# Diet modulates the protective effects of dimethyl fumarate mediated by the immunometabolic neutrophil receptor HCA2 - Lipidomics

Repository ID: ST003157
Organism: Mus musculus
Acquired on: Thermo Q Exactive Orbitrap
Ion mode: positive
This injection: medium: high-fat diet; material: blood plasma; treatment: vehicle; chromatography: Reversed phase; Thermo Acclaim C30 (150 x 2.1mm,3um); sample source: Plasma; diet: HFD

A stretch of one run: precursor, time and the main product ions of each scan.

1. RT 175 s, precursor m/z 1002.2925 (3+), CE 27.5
m/z | relative abundance
----- | -----
518.322 | 4
463.259 | 4
419.231 | 6
415.255 | 4
371.233 | 4
310.283 | 14
309.314 | 6
309.280 | 100
308.270 | 5
307.263 | 22
283.177 | 6
239.151 | 5
221.139 | 4

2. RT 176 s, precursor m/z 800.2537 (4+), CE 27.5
m/z | relative abundance
----- | -----
552.320 | 5
371.230 | 5
327.203 | 6
310.283 | 15
309.280 | 100
283.175 | 6
221.139 | 4

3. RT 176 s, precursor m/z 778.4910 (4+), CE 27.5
m/z | relative abundance
----- | -----
327.202 | 6
310.283 | 19
309.280 | 100
283.264 | 4
283.175 | 7
239.149 | 4
221.139 | 5

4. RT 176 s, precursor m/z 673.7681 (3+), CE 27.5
m/z | relative abundance
----- | -----
603.237 | 11
448.728 | 9
351.288 | 11
307.264 | 100
287.150 | 9
283.176 | 16
273.244 | 8
256.479 | 9
239.150 | 16
204.795 | 8
183.227 | 6
177.113 | 53
175.097 | 12

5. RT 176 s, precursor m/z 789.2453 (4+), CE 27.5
m/z | relative abundance
----- | -----
415.256 | 4
375.204 | 4
331.176 | 4
327.203 | 5
310.283 | 18
309.280 | 100
283.175 | 5
239.149 | 5
221.140 | 4

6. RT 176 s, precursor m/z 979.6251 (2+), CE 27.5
m/z | relative abundance
----- | -----
877.209 | 11
738.866 | 10
431.622 | 9
419.234 | 11
331.178 | 10
327.206 | 10
310.283 | 8
309.278 | 49
308.267 | 20
307.264 | 100
299.782 | 9
283.264 | 23
282.590 | 8
195.123 | 8
177.112 | 33
175.097 | 12
155.069 | 10
137.060 | 11

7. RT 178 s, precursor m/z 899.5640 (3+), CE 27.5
m/z | relative abundance
----- | -----
327.202 | 6
310.283 | 15
309.280 | 100
283.177 | 6
239.149 | 4

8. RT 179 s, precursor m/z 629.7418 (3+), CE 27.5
m/z | relative abundance
----- | -----
1257.829 | 38
889.183 | 36
735.703 | 33
615.118 | 31
610.454 | 31
307.264 | 47
283.177 | 28
273.755 | 27
192.341 | 32
177.113 | 25
165.142 | 25
133.086 | 100

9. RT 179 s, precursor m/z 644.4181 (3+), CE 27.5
m/z | relative abundance
----- | -----
1317.098 | 17
849.251 | 14
385.821 | 12
338.717 | 11
309.280 | 37
307.264 | 78
212.802 | 11
206.299 | 10
202.796 | 8
177.112 | 39
175.096 | 11
133.087 | 100

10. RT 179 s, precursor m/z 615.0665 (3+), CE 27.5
m/z | relative abundance
----- | -----
956.295 | 58
667.694 | 51
455.661 | 48
371.739 | 42
352.605 | 43
298.353 | 42
241.354 | 37
194.101 | 38
187.360 | 36
177.113 | 38
171.717 | 33
166.868 | 42
152.121 | 30
146.659 | 31
145.138 | 33
135.200 | 33
133.086 | 100

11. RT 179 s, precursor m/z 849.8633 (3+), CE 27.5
m/z | relative abundance
----- | -----
371.229 | 4
331.177 | 5
327.203 | 7
310.283 | 19
309.280 | 100
283.176 | 6
239.150 | 6
221.138 | 5
177.113 | 21
175.097 | 5

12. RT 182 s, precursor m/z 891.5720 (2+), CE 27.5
m/z | relative abundance
----- | -----
463.258 | 5
419.228 | 6
331.176 | 6
327.202 | 7
309.280 | 25
308.267 | 19
307.264 | 93
283.264 | 20
283.176 | 10
239.149 | 9
221.138 | 6
177.113 | 32
175.096 | 7
155.070 | 6
137.060 | 7
133.086 | 100
131.070 | 10
123.117 | 6

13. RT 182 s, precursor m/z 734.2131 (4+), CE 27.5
m/z | relative abundance
----- | -----
507.283 | 4
327.202 | 6
310.284 | 19
309.279 | 100
283.264 | 4
283.175 | 6
239.150 | 5
221.140 | 5

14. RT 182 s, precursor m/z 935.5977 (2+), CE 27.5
m/z | relative abundance
----- | -----
1354.677 | 7
663.202 | 5
425.762 | 7
371.231 | 6
327.203 | 7
310.284 | 7
309.279 | 30
307.264 | 87
283.265 | 32
283.177 | 11
239.151 | 8
221.140 | 7
177.113 | 30
175.097 | 6
155.071 | 6
137.060 | 6
133.086 | 100
131.071 | 7

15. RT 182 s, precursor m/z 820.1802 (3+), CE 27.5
m/z | relative abundance
----- | -----
310.283 | 17
309.280 | 100
283.177 | 7
239.150 | 8
177.113 | 18

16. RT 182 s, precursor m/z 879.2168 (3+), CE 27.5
m/z | relative abundance
----- | -----
371.230 | 5
327.203 | 6
310.282 | 15
309.280 | 100
283.176 | 5
239.149 | 6

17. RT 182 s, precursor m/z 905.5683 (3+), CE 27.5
m/z | relative abundance
----- | -----
2146.106 | 8
507.292 | 6
347.303 | 5
327.201 | 6
310.283 | 11
309.279 | 49
307.265 | 18
284.267 | 13
283.264 | 100
283.176 | 9
249.067 | 5
239.149 | 7
203.708 | 4

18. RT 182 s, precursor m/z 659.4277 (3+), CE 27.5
m/z | relative abundance
----- | -----
1354.434 | 21
766.065 | 17
604.925 | 17
393.029 | 21
327.203 | 16
309.280 | 100
308.269 | 21
307.263 | 99
245.227 | 14
177.113 | 53
155.526 | 9
137.060 | 11

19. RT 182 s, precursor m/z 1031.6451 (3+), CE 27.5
m/z | relative abundance
----- | -----
1902.154 | 8
536.300 | 55
535.302 | 38
534.295 | 30
518.326 | 21
477.225 | 36
476.227 | 25
475.225 | 17
460.252 | 14
459.251 | 16
371.230 | 6
352.030 | 7
310.284 | 11
309.280 | 100
287.147 | 6
269.139 | 5

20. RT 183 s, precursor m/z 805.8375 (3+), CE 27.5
m/z | relative abundance
----- | -----
371.229 | 5
327.203 | 5
310.283 | 18
309.280 | 100
283.176 | 8
243.123 | 5
239.150 | 6
199.097 | 5
195.123 | 6
177.113 | 17

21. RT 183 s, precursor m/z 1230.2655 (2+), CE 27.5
m/z | relative abundance
----- | -----
1371.176 | 12
495.443 | 9
426.031 | 8
310.285 | 15
309.280 | 100
209.497 | 7
177.112 | 19

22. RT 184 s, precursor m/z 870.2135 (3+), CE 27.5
m/z | relative abundance
----- | -----
371.229 | 5
327.202 | 6
310.283 | 15
309.280 | 100
308.267 | 5
307.264 | 17
283.176 | 7
239.149 | 5
221.139 | 4

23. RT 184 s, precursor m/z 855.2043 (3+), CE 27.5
m/z | relative abundance
----- | -----
327.203 | 4
310.283 | 16
309.280 | 100
283.176 | 6
239.150 | 5
177.113 | 16

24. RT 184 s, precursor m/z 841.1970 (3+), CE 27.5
m/z | relative abundance
----- | -----
496.342 | 17
375.202 | 4
371.229 | 4
327.202 | 6
310.283 | 24
309.280 | 100
283.265 | 5
283.176 | 6
239.149 | 5
184.074 | 7
177.113 | 16

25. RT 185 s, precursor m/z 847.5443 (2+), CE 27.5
m/z | relative abundance
----- | -----
842.203 | 5
375.200 | 7
351.294 | 6
309.279 | 17
307.264 | 100
289.254 | 6
287.150 | 9
284.268 | 10
283.264 | 31
243.123 | 7
239.149 | 7
177.113 | 29
175.096 | 8
155.071 | 7
137.060 | 7
133.086 | 92
131.070 | 8
123.117 | 5

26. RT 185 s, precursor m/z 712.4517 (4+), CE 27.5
m/z | relative abundance
----- | -----
1491.128 | 5
714.885 | 4
591.338 | 4
415.256 | 4
327.203 | 4
310.283 | 19
309.280 | 100
307.265 | 5
283.264 | 10
283.176 | 5
239.150 | 5
221.140 | 6
195.123 | 6

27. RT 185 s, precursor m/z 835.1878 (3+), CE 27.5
m/z | relative abundance
----- | -----
371.229 | 5
331.177 | 4
327.203 | 5
310.283 | 18
309.280 | 100
283.176 | 6
239.149 | 5
177.113 | 17

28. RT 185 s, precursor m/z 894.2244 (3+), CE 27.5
m/z | relative abundance
----- | -----
419.228 | 4
327.202 | 5
310.283 | 25
309.280 | 100
283.175 | 6
239.150 | 4

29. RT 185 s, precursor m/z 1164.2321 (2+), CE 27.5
m/z | relative abundance
----- | -----
1613.237 | 10
1498.831 | 14
1197.429 | 10
1127.439 | 9
658.468 | 9
561.019 | 9
400.489 | 7
315.161 | 8
310.285 | 14
309.279 | 100
202.550 | 7
177.112 | 13

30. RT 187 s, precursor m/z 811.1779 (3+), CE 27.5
m/z | relative abundance
----- | -----
327.202 | 6
310.283 | 16
309.280 | 100
283.264 | 5
283.177 | 7
239.149 | 6
195.123 | 4
177.113 | 17

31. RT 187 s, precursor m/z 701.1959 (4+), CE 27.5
m/z | relative abundance
----- | -----
2630.754 | 8
1476.905 | 8
961.130 | 7
332.546 | 5
329.239 | 5
310.284 | 12
309.279 | 100
287.148 | 6
283.263 | 12
239.150 | 10
203.461 | 4
199.098 | 5

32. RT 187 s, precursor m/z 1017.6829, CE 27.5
m/z | relative abundance
----- | -----
522.358 | 4
496.341 | 15
184.074 | 100
104.107 | 24
86.097 | 4

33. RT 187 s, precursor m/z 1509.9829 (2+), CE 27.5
m/z | relative abundance
----- | -----
1014.662 | 9
1013.657 | 8
519.327 | 33
518.324 | 100
510.357 | 4
460.253 | 18
459.249 | 60

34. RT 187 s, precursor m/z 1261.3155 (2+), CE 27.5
m/z | relative abundance
----- | -----
1014.662 | 5
1013.657 | 8
519.327 | 18
518.324 | 100
460.253 | 10
459.250 | 79

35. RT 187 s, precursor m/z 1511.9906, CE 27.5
m/z | relative abundance
----- | -----
520.329 | 17
519.328 | 38
518.323 | 35
496.342 | 5
461.254 | 18
460.253 | 42
459.249 | 41
184.074 | 9
146.982 | 5
105.111 | 18
104.107 | 100

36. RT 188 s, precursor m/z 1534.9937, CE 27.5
m/z | relative abundance
----- | -----
1394.693 | 8
889.628 | 9
544.338 | 62
519.323 | 11
518.323 | 93
485.268 | 46
460.250 | 8
459.249 | 100
264.615 | 7
173.201 | 7
164.698 | 7
146.983 | 22
118.442 | 6

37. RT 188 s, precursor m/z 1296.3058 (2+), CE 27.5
m/z | relative abundance
----- | -----
1935.387 | 8
1571.928 | 7
1013.657 | 10
651.090 | 5
642.677 | 5
519.330 | 27
518.324 | 100
510.363 | 9
460.253 | 14
459.249 | 48
414.919 | 5
310.283 | 12
309.279 | 70
294.464 | 4
274.455 | 4
220.161 | 5

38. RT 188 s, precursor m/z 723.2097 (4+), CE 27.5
m/z | relative abundance
----- | -----
2870.507 | 5
1269.264 | 4
1077.303 | 5
892.620 | 4
310.284 | 16
309.279 | 100
283.176 | 5
239.149 | 6
199.098 | 4

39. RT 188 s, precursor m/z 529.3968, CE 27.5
m/z | relative abundance
----- | -----
184.074 | 100
104.107 | 6

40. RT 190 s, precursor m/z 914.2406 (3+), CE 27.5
m/z | relative abundance
----- | -----
371.228 | 5
327.202 | 4
310.283 | 14
309.280 | 100
307.264 | 8
283.176 | 5
239.150 | 4

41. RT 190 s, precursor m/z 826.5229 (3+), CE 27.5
m/z | relative abundance
----- | -----
419.227 | 4
327.204 | 6
310.283 | 23
309.280 | 100
307.264 | 9
283.176 | 6
239.149 | 7
221.139 | 4
177.113 | 21
175.097 | 5

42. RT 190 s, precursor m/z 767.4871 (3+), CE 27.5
m/z | relative abundance
----- | -----
310.284 | 18
309.280 | 100
283.264 | 9
283.176 | 7
239.150 | 6
177.113 | 17
175.097 | 5

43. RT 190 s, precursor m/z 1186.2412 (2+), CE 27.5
m/z | relative abundance
----- | -----
619.490 | 7
362.572 | 6
310.282 | 16
309.280 | 100
260.618 | 5
200.013 | 6
177.113 | 15

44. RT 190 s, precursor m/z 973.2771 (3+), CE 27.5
m/z | relative abundance
----- | -----
1591.751 | 5
353.309 | 4
327.202 | 6
310.283 | 27
309.280 | 100

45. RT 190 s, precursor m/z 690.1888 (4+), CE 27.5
m/z | relative abundance
----- | -----
1512.602 | 7
1314.445 | 6
1250.219 | 6
699.382 | 6
456.367 | 6
354.752 | 5
329.659 | 5
310.283 | 32
309.280 | 100
284.270 | 10
283.265 | 29
240.800 | 4
239.149 | 8
225.308 | 4
221.137 | 5

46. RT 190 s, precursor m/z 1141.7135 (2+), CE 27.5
m/z | relative abundance
----- | -----
1150.065 | 12
783.025 | 9
542.177 | 9
513.307 | 10
314.012 | 7
309.279 | 100
300.344 | 7
283.177 | 8
177.585 | 6
177.112 | 18
172.953 | 6

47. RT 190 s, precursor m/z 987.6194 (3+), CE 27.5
m/z | relative abundance
----- | -----
2542.569 | 8
2298.270 | 8
1362.061 | 8
1088.703 | 7
779.104 | 6
584.109 | 6
554.304 | 6
331.180 | 5
327.203 | 9
310.283 | 17
309.280 | 100
283.177 | 6
281.100 | 5
243.124 | 6
239.149 | 9

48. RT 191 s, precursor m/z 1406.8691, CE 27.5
m/z | relative abundance
----- | -----
572.416 | 64
433.133 | 43
362.783 | 47
343.226 | 42
340.277 | 42
318.165 | 46
309.280 | 100
294.271 | 51
288.053 | 42
152.155 | 42
133.086 | 69
127.984 | 42
104.108 | 49

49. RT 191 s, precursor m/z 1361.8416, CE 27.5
m/z | relative abundance
----- | -----
563.983 | 38
407.996 | 47
350.987 | 44
309.280 | 100
206.129 | 35
133.087 | 72
104.107 | 53

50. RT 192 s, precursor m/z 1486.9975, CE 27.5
m/z | relative abundance
----- | -----
496.341 | 100
478.330 | 14
184.074 | 66
104.107 | 62

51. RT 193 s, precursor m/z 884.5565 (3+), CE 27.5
m/z | relative abundance
----- | -----
310.283 | 16
309.280 | 100
283.175 | 5

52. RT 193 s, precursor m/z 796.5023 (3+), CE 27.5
m/z | relative abundance
----- | -----
375.203 | 4
331.176 | 5
327.203 | 4
310.282 | 19
309.280 | 100
283.264 | 4
283.176 | 7
239.150 | 6
177.113 | 17
175.097 | 4

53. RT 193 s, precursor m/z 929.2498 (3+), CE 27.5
m/z | relative abundance
----- | -----
327.203 | 4
310.283 | 23
309.280 | 100
283.176 | 4
239.150 | 4

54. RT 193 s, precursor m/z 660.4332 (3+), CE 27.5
m/z | relative abundance
----- | -----
1524.875 | 7
762.656 | 6
500.178 | 5
459.283 | 6
426.014 | 5
375.202 | 6
328.032 | 5
327.288 | 5
310.283 | 27
309.280 | 100
284.268 | 9
283.264 | 52
227.725 | 5
226.650 | 5
177.112 | 19
175.098 | 6
173.966 | 5
155.070 | 6

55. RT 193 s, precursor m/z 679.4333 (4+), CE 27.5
m/z | relative abundance
----- | -----
1895.530 | 20
1672.307 | 17
1091.339 | 15
825.964 | 15
649.702 | 16
600.254 | 13
496.345 | 14
310.281 | 26
309.279 | 100
295.494 | 11
283.267 | 16
269.176 | 13
266.954 | 10
237.546 | 11
211.940 | 10

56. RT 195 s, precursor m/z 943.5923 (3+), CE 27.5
m/z | relative abundance
----- | -----
2558.667 | 6
2480.289 | 6
2016.614 | 5
594.554 | 5
415.257 | 5
327.202 | 4
310.283 | 16
309.280 | 100
283.264 | 4
283.174 | 4
243.122 | 4
239.151 | 6
199.096 | 4

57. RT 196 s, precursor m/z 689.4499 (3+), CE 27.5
m/z | relative abundance
----- | -----
310.283 | 20
309.279 | 100
283.264 | 15
283.176 | 5
177.113 | 19

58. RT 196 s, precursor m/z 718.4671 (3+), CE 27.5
m/z | relative abundance
----- | -----
327.201 | 5
310.283 | 19
309.280 | 100
283.264 | 7
177.113 | 16
175.096 | 4

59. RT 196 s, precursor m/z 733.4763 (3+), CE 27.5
m/z | relative abundance
----- | -----
310.283 | 19
309.280 | 100
283.263 | 5
221.139 | 4
177.113 | 17

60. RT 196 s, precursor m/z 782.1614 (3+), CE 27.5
m/z | relative abundance
----- | -----
419.229 | 4
375.205 | 4
331.176 | 4
327.203 | 5
310.282 | 18
309.280 | 100
307.264 | 10
287.150 | 5
283.264 | 4
283.175 | 7
239.149 | 6
195.123 | 4
177.113 | 17
175.097 | 4

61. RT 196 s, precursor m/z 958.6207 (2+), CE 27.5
m/z | relative abundance
----- | -----
310.283 | 8
309.280 | 100
283.176 | 4
177.113 | 17
155.070 | 5
133.086 | 50

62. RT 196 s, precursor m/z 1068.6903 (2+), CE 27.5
m/z | relative abundance
----- | -----
1181.532 | 7
1180.517 | 8
1103.164 | 7
573.379 | 31
572.378 | 14
547.352 | 11
546.350 | 22
545.343 | 25
544.339 | 24
497.349 | 23
496.341 | 25
488.277 | 7
487.268 | 26
486.269 | 37
485.265 | 31
309.280 | 100
184.074 | 61
177.113 | 15

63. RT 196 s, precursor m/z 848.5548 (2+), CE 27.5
m/z | relative abundance
----- | -----
327.202 | 5
310.283 | 18
309.280 | 100
307.265 | 6
283.263 | 6
283.175 | 5
243.123 | 5
221.139 | 5
177.113 | 23
175.097 | 6
155.070 | 6
137.060 | 5
133.086 | 78
131.070 | 8

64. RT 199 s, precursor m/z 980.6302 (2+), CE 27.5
m/z | relative abundance
----- | -----
310.283 | 20
309.280 | 100
177.113 | 12

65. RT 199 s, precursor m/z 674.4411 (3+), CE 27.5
m/z | relative abundance
----- | -----
310.283 | 19
309.280 | 100
283.264 | 19
184.074 | 14
177.113 | 20
155.070 | 4

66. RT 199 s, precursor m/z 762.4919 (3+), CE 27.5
m/z | relative abundance
----- | -----
310.283 | 21
309.280 | 100
177.113 | 15

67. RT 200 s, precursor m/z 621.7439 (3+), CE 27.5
m/z | relative abundance
----- | -----
1741.712 | 26
383.070 | 19
288.886 | 20
283.265 | 79
202.665 | 15
184.074 | 100
167.822 | 12
136.124 | 12
133.123 | 11
133.086 | 31

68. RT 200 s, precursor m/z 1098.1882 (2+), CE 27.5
m/z | relative abundance
----- | -----
1701.316 | 11
801.523 | 9
584.766 | 7
544.341 | 21
518.326 | 12
492.308 | 12
485.266 | 18
405.918 | 7
317.686 | 6
310.284 | 9
309.279 | 100
278.987 | 7
177.112 | 11

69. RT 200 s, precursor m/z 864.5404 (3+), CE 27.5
m/z | relative abundance
----- | -----
953.898 | 6
751.262 | 6
686.529 | 5
544.339 | 9
497.349 | 9
496.347 | 6
485.267 | 8
443.376 | 5
310.282 | 28
309.279 | 100
239.149 | 6
221.473 | 4

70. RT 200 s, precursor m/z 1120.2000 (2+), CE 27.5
m/z | relative abundance
----- | -----
1780.635 | 15
1775.611 | 15
1048.402 | 13
862.939 | 11
602.406 | 11
588.836 | 12
544.344 | 13
310.285 | 14
309.280 | 100
177.112 | 12
159.125 | 8

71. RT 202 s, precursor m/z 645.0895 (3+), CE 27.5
m/z | relative abundance
----- | -----
1013.393 | 4
534.836 | 4
327.204 | 6
310.282 | 10
309.279 | 100
283.265 | 21
283.175 | 6
239.150 | 4
221.139 | 7
177.113 | 18
133.086 | 47

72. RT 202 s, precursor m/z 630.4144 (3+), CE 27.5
m/z | relative abundance
----- | -----
1820.290 | 9
1326.308 | 8
937.935 | 7
675.391 | 7
502.297 | 7
310.282 | 9
309.280 | 100
283.264 | 30
177.112 | 23
174.678 | 5
143.572 | 5
133.086 | 51

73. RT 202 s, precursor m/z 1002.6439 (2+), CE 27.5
m/z | relative abundance
----- | -----
310.282 | 7
309.279 | 100
177.113 | 13

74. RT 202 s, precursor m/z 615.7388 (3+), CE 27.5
m/z | relative abundance
----- | -----
1266.960 | 20
1190.052 | 18
586.137 | 14
547.743 | 15
522.057 | 16
385.231 | 12
365.896 | 13
353.565 | 15
310.284 | 26
309.279 | 100
283.264 | 83
212.937 | 13
196.705 | 10
177.112 | 22
174.495 | 10
155.070 | 9
133.086 | 75
